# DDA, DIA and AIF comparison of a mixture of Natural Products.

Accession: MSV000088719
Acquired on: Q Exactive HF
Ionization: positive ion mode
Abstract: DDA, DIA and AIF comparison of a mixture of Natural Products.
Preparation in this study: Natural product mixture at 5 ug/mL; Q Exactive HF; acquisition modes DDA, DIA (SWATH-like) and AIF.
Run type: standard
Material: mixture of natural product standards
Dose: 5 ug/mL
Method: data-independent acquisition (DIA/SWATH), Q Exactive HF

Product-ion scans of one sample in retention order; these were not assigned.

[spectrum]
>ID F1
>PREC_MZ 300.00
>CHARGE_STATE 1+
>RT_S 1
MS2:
73.047|40%
91.058|26%
225.043|7%
227.021|4%
229.001|10%
239.095|3%
252.984|8%
254.960|3%
265.019|5%
266.999|46%
267.999|11%
268.979|64%
269.014|31%
269.979|15%
270.015|7%
270.981|6%
281.051|3%
283.030|100%
284.031|27%
285.010|80%
285.045|27%
286.010|21%
286.046|8%
287.008|14%
287.044|5%

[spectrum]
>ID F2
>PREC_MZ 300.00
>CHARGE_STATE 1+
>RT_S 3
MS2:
73.047|39%
91.058|25%
225.043|7%
229.001|9%
239.095|3%
252.983|8%
254.960|4%
265.020|5%
266.999|46%
267.999|11%
268.978|61%
269.014|31%
269.979|14%
270.015|8%
270.980|6%
281.051|4%
283.030|100%
284.031|28%
285.010|80%
285.045|29%
286.010|21%
286.046|8%
287.008|13%
287.044|5%

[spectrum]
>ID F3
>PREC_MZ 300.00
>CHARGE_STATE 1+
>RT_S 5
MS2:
73.047|42%
91.058|24%
225.043|7%
229.001|9%
239.095|3%
252.983|8%
254.960|3%
265.019|5%
266.999|45%
268.000|12%
268.978|62%
269.014|28%
269.978|15%
270.015|7%
270.981|6%
281.051|3%
283.030|100%
284.031|26%
285.010|78%
285.045|27%
286.010|21%
286.046|8%
287.007|14%
287.043|4%
288.007|3%

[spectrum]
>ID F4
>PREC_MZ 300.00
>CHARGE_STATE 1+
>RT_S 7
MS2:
73.047|43%
91.058|25%
225.043|8%
227.021|4%
229.001|10%
239.095|3%
252.983|8%
254.960|4%
265.020|6%
266.999|49%
267.999|12%
268.979|67%
269.014|30%
269.979|16%
270.015|8%
270.980|7%
281.051|3%
283.030|100%
284.031|26%
285.010|85%
285.045|28%
286.010|24%
286.046|7%
287.008|15%
287.044|5%

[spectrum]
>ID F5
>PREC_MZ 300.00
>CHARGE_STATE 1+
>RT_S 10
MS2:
73.047|41%
91.058|23%
225.043|7%
229.001|9%
239.095|3%
252.984|8%
254.961|4%
265.020|6%
266.999|46%
268.000|12%
268.979|61%
269.015|28%
269.979|15%
270.015|7%
270.982|6%
283.031|100%
284.031|26%
285.010|83%
285.046|29%
286.011|22%
286.047|8%
287.008|14%
287.044|5%

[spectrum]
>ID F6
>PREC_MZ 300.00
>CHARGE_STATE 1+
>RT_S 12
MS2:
73.047|41%
91.058|23%
225.043|7%
227.020|3%
229.001|9%
252.984|9%
254.960|3%
265.020|5%
266.999|48%
267.999|12%
268.979|64%
269.014|28%
269.979|15%
270.015|7%
270.980|7%
281.052|4%
283.030|100%
284.031|27%
285.010|84%
285.045|29%
286.010|21%
286.046|8%
287.008|14%
287.044|5%

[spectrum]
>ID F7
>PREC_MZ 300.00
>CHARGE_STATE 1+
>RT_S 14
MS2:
73.047|41%
91.058|24%
225.043|7%
227.021|4%
229.002|10%
239.095|3%
252.983|9%
254.959|3%
265.019|6%
266.999|48%
268.000|12%
268.979|63%
269.014|29%
269.979|16%
270.015|7%
270.982|5%
281.051|3%
283.031|100%
284.031|26%
285.010|80%
285.045|30%
286.010|22%
286.046|8%
287.008|14%
287.044|5%

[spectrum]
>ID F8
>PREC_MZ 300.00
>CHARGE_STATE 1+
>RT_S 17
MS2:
73.047|39%
91.058|25%
225.043|8%
229.001|10%
239.095|3%
252.983|8%
265.019|5%
266.999|46%
267.999|12%
268.978|61%
269.014|30%
269.979|14%
270.015|9%
270.982|6%
281.051|3%
283.030|100%
284.031|27%
285.010|78%
285.045|28%
286.010|21%
286.046|8%
287.007|12%
287.043|5%

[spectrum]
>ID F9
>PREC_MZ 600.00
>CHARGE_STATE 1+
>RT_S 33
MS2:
62.982|3%
64.978|8%
90.977|100%
132.003|13%
140.068|4%
149.030|7%
158.964|28%
159.998|15%
163.107|3%
164.921|3%
191.040|9%
206.087|5%
220.934|7%
226.952|20%
231.020|3%
276.093|3%
288.921|4%
293.082|3%
293.120|77%
294.121|8%
315.095|5%
333.101|4%
350.039|4%
355.045|5%

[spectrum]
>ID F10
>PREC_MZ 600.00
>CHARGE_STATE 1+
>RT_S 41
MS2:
74.097|100%
75.100|4%
147.186|9%
183.162|40%
184.166|3%
185.159|12%
243.174|8%

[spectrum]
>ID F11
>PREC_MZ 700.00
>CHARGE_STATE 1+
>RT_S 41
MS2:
74.097|100%
75.100|4%
147.186|11%
183.162|53%
184.166|5%
185.159|17%
243.174|25%
292.228|3%

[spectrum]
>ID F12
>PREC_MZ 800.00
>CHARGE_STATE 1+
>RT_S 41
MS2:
74.097|100%
75.100|5%
147.186|8%
183.162|22%
185.159|7%
192.066|3%
243.174|43%
244.176|5%
352.239|9%
354.237|3%

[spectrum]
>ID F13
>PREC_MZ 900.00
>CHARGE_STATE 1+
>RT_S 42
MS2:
74.097|100%
147.186|16%
183.162|86%
184.166|7%
185.159|27%
192.067|4%
243.173|13%
292.228|6%
294.225|3%
401.295|15%
403.291|13%
405.287|6%

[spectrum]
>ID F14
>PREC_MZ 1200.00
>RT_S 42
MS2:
74.097|100%
75.100|5%
80.948|4%
140.959|7%
147.186|9%
183.162|54%
184.166|7%
185.160|19%
192.066|3%
243.174|34%
244.176|5%
292.228|3%
352.240|12%
354.235|4%
401.293|9%
403.291|10%
463.301|3%

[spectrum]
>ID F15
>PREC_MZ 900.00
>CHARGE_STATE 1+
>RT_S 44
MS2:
74.097|100%
74.912|3%
140.959|9%
147.185|3%
192.066|18%
243.174|38%
244.175|5%
258.928|3%
288.056|3%
310.035|6%
361.143|9%
412.248|5%

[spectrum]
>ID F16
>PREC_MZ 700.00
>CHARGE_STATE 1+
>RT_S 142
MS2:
68.050|6%
106.066|55%
107.069|4%
114.001|6%
118.065|5%
123.983|5%
158.027|100%
159.031|7%
160.023|4%
174.055|59%
175.058|7%
180.009|9%
192.048|10%
196.037|4%
231.056|3%
240.009|3%
253.038|6%
370.083|35%
371.087|7%

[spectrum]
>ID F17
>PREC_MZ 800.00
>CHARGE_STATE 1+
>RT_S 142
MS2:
62.982|29%
78.959|24%
106.065|89%
158.019|49%
174.039|6%
174.055|19%
174.114|5%
180.009|8%
195.051|13%
197.069|8%
201.992|31%
233.991|6%
240.007|5%
253.038|100%
254.040|10%
255.034|5%
262.993|10%
269.013|8%
370.083|30%
376.972|11%
377.976|6%
382.038|7%
392.065|47%
393.067|13%
394.069|5%
407.097|8%
414.046|9%
527.095|5%

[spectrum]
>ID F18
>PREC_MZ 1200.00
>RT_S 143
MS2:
62.982|30%
78.959|28%
80.948|7%
87.978|8%
106.065|42%
123.983|9%
158.018|49%
159.999|9%
174.054|7%
180.009|11%
183.053|5%
195.051|12%
196.037|7%
201.991|74%
202.995|7%
231.053|7%
253.038|100%
254.042|10%
283.086|6%
314.088|10%
330.065|5%
348.076|8%
370.085|48%
392.064|61%
393.068|11%
414.045|14%
527.089|8%
761.122|6%

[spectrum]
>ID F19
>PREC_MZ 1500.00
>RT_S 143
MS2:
55.046|6%
62.982|27%
78.959|15%
80.948|26%
96.922|8%
106.065|12%
158.019|24%
159.998|27%
201.991|100%
253.037|45%
370.082|11%
392.064|21%
1151.939|8%

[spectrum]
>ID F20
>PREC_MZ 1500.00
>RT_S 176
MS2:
50.912|5%
62.982|13%
80.949|16%
82.945|6%
87.977|5%
90.977|6%
140.069|6%
143.009|7%
159.998|16%
187.976|22%
195.051|43%
201.991|7%
202.999|28%
204.004|6%
274.015|6%
277.819|5%
289.061|8%
378.103|9%
424.091|100%
425.096|16%
426.090|9%
440.067|6%
458.027|10%
459.038|6%
859.778|6%
1210.508|5%
1339.553|5%

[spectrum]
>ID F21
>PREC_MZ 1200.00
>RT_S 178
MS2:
62.982|15%
80.948|21%
86.108|7%
88.031|6%
106.065|10%
140.068|20%
159.998|29%
187.976|21%
195.051|45%
201.991|11%
202.999|36%
232.766|7%
326.071|6%
378.105|8%
424.091|100%
425.092|11%
1070.421|7%

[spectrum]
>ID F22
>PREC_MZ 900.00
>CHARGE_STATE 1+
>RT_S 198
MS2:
186.050|6%
208.058|9%
212.029|6%
230.040|16%
274.141|13%
318.131|100%
319.134|17%
336.141|5%
340.113|30%
341.116|5%

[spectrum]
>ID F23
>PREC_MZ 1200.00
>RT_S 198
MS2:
164.068|4%
186.050|23%
212.030|19%
230.040|79%
231.043|6%
252.022|10%
296.152|5%
318.131|6%
340.113|100%
341.117|16%
547.165|8%
657.237|10%
658.241|4%

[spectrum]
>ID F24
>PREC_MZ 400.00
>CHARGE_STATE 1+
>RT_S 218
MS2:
144.081|100%
145.084|11%
212.128|27%
213.131|3%
224.128|5%
355.201|37%
356.205|8%

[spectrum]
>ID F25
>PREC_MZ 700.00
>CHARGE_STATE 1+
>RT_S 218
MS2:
74.097|5%
144.081|24%
212.128|14%
355.201|100%
356.205|23%

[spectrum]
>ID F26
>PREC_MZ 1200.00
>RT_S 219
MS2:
80.948|13%
90.977|10%
142.123|3%
144.081|36%
145.085|3%
159.998|29%
212.128|16%
224.129|3%
247.013|4%
353.186|24%
354.189|5%
355.202|100%
356.205|19%

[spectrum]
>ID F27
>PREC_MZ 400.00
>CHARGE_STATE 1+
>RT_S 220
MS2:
144.081|100%
145.084|11%
212.128|29%
213.132|4%
224.128|5%
353.186|7%
355.202|44%
356.205|11%

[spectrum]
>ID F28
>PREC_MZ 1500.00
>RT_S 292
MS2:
62.982|5%
64.978|36%
80.948|100%
82.945|25%
90.977|40%
96.922|7%
118.972|5%
132.987|5%
140.069|6%
155.071|6%
158.965|11%
159.998|97%
200.029|9%
212.030|6%
220.058|34%
222.075|17%
226.952|7%
228.024|5%
244.054|6%
274.062|7%
332.147|89%
333.151|14%
350.158|6%
373.173|5%
402.062|5%
405.099|5%
437.123|22%
438.128|7%

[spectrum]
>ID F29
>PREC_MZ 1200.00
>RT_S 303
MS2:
74.097|16%
80.948|4%
89.060|4%
90.977|3%
140.068|100%
141.072|6%
144.081|4%
154.123|4%
156.042|4%
159.998|8%
174.112|3%
224.129|11%
225.138|6%
353.186|4%
542.298|4%
811.428|11%
812.427|5%

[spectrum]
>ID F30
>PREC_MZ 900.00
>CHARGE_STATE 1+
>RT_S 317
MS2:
83.050|4%
101.060|3%
109.065|3%
120.081|4%
121.089|79%
122.093|5%
134.096|4%
174.113|7%
280.170|39%
281.173|8%
428.260|4%
429.266|100%
430.270|34%
431.272|5%
446.269|5%

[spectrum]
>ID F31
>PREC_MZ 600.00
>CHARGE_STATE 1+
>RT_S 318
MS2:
74.097|11%
89.060|4%
100.076|3%
234.079|3%
266.069|6%
278.093|100%
279.096|18%
330.124|6%
358.119|6%

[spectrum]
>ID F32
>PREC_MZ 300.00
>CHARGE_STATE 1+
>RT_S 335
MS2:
74.097|4%
137.023|9%
181.065|3%
199.075|16%
227.070|7%
255.065|100%
256.068|18%

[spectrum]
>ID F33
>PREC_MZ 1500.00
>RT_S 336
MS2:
64.978|7%
80.948|25%
82.945|10%
90.977|4%
159.998|21%
255.063|4%
277.048|44%
278.050|6%
299.029|100%
300.034|15%
321.011|26%
322.014|5%
585.024|5%
642.977|5%

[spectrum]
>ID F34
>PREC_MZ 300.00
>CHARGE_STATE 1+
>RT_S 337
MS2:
137.023|8%
199.075|14%
227.070|6%
255.065|100%
256.068|16%

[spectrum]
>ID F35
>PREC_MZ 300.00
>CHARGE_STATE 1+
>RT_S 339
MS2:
74.097|4%
93.070|3%
137.023|10%
199.075|14%
227.070|6%
255.065|100%
256.068|16%

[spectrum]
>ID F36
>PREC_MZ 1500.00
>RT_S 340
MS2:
62.983|4%
64.978|21%
80.948|76%
82.945|22%
90.977|35%
96.922|4%
107.967|3%
111.045|3%
132.987|4%
155.070|6%
158.964|15%
159.998|100%
161.003|4%
171.012|3%
226.951|6%
373.198|49%
374.200|10%
414.223|5%

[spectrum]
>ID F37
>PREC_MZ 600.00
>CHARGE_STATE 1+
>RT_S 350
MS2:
173.060|6%
185.060|83%
186.063|12%
199.039|4%
229.049|100%
230.053|15%
247.060|6%

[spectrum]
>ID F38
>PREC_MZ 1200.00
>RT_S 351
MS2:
173.060|4%
185.060|56%
186.063|8%
229.050|100%
230.053|15%
239.071|3%
247.059|6%
267.065|3%
299.091|5%
383.112|7%
405.094|6%
611.174|39%
612.177|13%
613.180|3%

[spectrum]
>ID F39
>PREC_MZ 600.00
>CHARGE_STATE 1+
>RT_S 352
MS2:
173.060|6%
185.060|84%
186.063|12%
199.039|4%
229.050|100%
230.053|15%
247.060|6%

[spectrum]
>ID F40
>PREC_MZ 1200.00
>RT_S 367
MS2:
90.977|6%
121.089|8%
138.053|7%
159.998|9%
277.117|4%
279.133|5%
280.170|4%
301.032|6%
303.167|6%
324.994|5%
326.994|6%
331.163|10%
348.052|5%
348.189|10%
368.037|93%
369.040|17%
370.035|100%
371.037|16%
374.167|8%
375.176|4%
376.183|16%
428.259|4%
429.263|5%
633.168|5%
635.168|5%
676.210|16%
678.208|15%
679.211|6%

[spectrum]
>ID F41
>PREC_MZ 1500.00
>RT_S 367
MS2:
80.948|5%
90.977|6%
121.089|4%
138.053|7%
159.998|10%
251.136|5%
303.169|6%
324.995|6%
326.995|5%
331.163|8%
348.189|9%
368.037|100%
369.041|18%
370.035|93%
371.039|21%
374.169|4%
375.175|4%
376.183|14%
409.062|4%
411.060|3%
452.256|12%
453.258|5%
633.168|6%
635.165|4%
676.209|13%
677.208|5%
678.208|19%
679.210|6%

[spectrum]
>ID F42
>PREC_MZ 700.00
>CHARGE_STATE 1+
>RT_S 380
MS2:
191.073|5%
205.076|5%
207.068|9%
219.092|8%
220.099|22%
221.107|14%
222.115|19%
248.095|60%
249.098|11%
257.992|7%
287.000|5%
291.170|6%
299.018|93%
300.025|44%
301.015|92%
302.022|43%
303.030|19%
327.013|99%
328.016|17%
329.011|100%
330.014|18%
342.024|20%
344.040|64%
345.044|13%
346.037|62%
347.041|12%
424.066|14%
426.064|13%

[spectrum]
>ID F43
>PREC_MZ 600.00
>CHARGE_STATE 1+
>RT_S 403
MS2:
66.001|4%
74.097|5%
89.060|3%
341.981|3%
342.990|13%
343.994|3%
345.029|8%
361.000|9%
565.072|12%
566.082|4%
592.030|6%
594.024|100%
595.027|35%
596.030|8%

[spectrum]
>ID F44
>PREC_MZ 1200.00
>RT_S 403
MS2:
62.982|4%
66.001|4%
70.066|3%
74.097|4%
80.948|20%
82.945|6%
89.061|4%
109.065|6%
116.129|3%
140.069|5%
159.998|40%
164.921|4%
292.034|3%
315.024|9%
316.028|4%
360.999|3%
565.069|7%
592.035|6%
594.024|100%
595.027|37%
596.032|5%
616.008|7%
617.003|7%

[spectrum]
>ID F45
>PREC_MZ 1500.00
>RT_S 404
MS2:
62.983|14%
64.978|11%
80.948|44%
82.946|11%
140.068|11%
159.998|100%
277.898|6%
329.004|10%
594.023|27%
595.029|14%
718.337|6%

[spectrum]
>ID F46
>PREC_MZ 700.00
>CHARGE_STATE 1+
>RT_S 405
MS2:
70.066|13%
74.097|85%
83.050|15%
87.045|13%
89.060|53%
90.977|13%
95.086|21%
100.076|100%
103.039|13%
107.086|19%
109.065|18%
121.089|52%
123.081|17%
133.086|24%
151.076|23%
159.998|15%
181.134|15%
207.068|16%
209.129|12%
261.161|35%
280.169|31%
289.156|24%
291.170|22%
385.037|14%
402.238|25%
429.266|22%
694.411|42%
695.412|16%

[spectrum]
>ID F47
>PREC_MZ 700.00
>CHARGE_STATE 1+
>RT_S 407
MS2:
70.066|10%
74.097|46%
86.097|12%
87.045|7%
89.060|26%
90.977|9%
93.070|8%
95.086|13%
100.076|100%
107.086|8%
109.066|13%
120.081|11%
121.088|19%
123.080|14%
133.086|11%
135.081|8%
151.075|22%
159.998|10%
261.160|52%
262.164|8%
280.169|9%
289.154|37%
291.168|8%
301.032|8%
303.031|7%
402.240|23%
429.264|9%
694.411|16%

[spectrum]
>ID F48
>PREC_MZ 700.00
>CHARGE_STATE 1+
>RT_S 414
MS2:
73.029|16%
74.097|87%
83.050|14%
86.097|13%
87.044|20%
89.060|57%
90.977|26%
93.070|12%
95.049|10%
95.086|35%
100.076|100%
103.039|11%
107.086|18%
109.065|49%
109.101|11%
121.065|11%
123.081|30%
133.086|32%
151.076|36%
159.998|16%
163.112|18%
174.112|14%
179.107|11%
261.160|38%
272.056|11%
289.154|30%
348.182|11%
402.238|20%

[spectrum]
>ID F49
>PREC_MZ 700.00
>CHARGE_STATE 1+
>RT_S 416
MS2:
57.071|11%
73.029|14%
74.097|95%
80.949|11%
84.082|10%
86.096|10%
87.045|19%
89.060|64%
90.977|16%
93.070|12%
95.050|11%
95.086|28%
100.076|100%
107.086|24%
109.065|26%
109.102|14%
111.080|10%
121.102|11%
123.081|21%
133.086|27%
135.080|10%
151.075|35%
159.998|16%
163.111|10%
179.107|10%
261.160|37%
289.154|26%
402.237|12%

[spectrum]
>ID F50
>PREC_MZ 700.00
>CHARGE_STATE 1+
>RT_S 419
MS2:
73.029|11%
74.097|81%
80.948|11%
83.050|9%
86.097|10%
87.044|18%
89.060|61%
90.977|19%
95.086|29%
100.076|100%
107.086|20%
109.065|17%
109.102|10%
120.081|9%
123.080|26%
123.117|8%
133.086|29%
135.080|10%
151.076|45%
159.998|14%
163.111|10%
174.112|9%
177.112|9%
179.106|11%
261.160|50%
272.055|12%
289.155|28%
402.236|19%

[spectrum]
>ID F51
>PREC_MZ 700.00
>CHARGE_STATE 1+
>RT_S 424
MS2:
57.071|12%
74.097|100%
75.101|3%
89.060|8%
95.086|4%
100.076|16%
107.086|3%
123.081|3%
140.068|55%
141.072|3%
151.076|6%
261.160|7%
289.154|4%
402.238|3%
